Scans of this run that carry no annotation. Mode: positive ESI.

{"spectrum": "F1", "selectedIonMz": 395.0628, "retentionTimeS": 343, "mz_values": [104.059, 107.084, 133.085, 139.070, 178.112, 215.059, 239.160, 251.167, 303.190, 326.041, 337.104, 377.330, 377.378, 380.342], "intensity_values": [29, 30, 37, 30, 37, 26, 36, 44, 32, 28, 100, 25, 24, 27]}

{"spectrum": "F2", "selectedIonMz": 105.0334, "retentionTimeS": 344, "mz_values": [82.161, 105.032], "intensity_values": [27, 100]}

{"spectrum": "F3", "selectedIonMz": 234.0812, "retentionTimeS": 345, "mz_values": [93.061, 117.073, 130.023, 136.046, 149.049, 150.087, 192.120, 193.083, 194.946, 199.067, 201.066, 215.013, 231.918, 234.083], "intensity_values": [72, 60, 17, 41, 52, 40, 32, 21, 31, 46, 33, 17, 18, 100]}

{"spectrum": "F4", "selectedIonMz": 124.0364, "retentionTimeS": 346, "mz_values": [100.031, 124.037], "intensity_values": [19, 100]}

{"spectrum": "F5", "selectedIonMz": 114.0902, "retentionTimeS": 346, "mz_values": [87.052, 95.020, 114.091], "intensity_values": [27, 27, 100]}

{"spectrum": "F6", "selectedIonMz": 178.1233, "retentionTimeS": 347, "mz_values": [119.055, 120.045, 128.908, 128.947, 137.059, 149.982, 160.074, 178.122], "intensity_values": [48, 14, 4, 4, 41, 35, 24, 100]}

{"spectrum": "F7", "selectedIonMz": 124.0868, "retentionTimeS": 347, "mz_values": [84.956, 91.028, 121.875, 124.088], "intensity_values": [3, 3, 15, 100]}

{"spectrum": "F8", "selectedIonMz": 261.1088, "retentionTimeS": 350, "mz_values": [121.963, 135.079, 141.093, 159.991, 163.114, 168.074, 176.036, 180.015, 188.113, 193.124, 219.051, 227.172, 261.113], "intensity_values": [22, 34, 46, 46, 37, 36, 28, 44, 37, 27, 26, 39, 100]}

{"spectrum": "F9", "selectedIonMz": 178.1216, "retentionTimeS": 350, "mz_values": [105.031, 119.050, 121.108, 147.039, 149.022, 161.054, 178.122], "intensity_values": [24, 29, 32, 21, 17, 23, 100]}

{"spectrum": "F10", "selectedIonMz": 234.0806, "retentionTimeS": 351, "mz_values": [165.077, 180.076, 186.937, 220.755, 221.071, 234.080], "intensity_values": [12, 25, 24, 12, 33, 100]}

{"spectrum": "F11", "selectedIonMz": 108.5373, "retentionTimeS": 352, "mz_values": [97.512, 98.511, 98.949], "intensity_values": [46, 100, 9]}

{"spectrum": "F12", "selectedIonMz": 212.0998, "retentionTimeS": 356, "mz_values": [82.024, 95.084, 105.035, 106.031, 112.048, 121.099, 136.954, 141.001, 149.059, 150.062, 152.017, 155.071, 167.142, 195.128], "intensity_values": [15, 23, 70, 21, 16, 15, 21, 16, 100, 36, 18, 24, 15, 18]}

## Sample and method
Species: Homo sapiens
Mass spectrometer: maXis
Preparation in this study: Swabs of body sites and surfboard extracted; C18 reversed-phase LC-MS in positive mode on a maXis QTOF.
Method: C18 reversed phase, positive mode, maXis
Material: surfboard surface swab
Dataset: Surferbiome Ireland
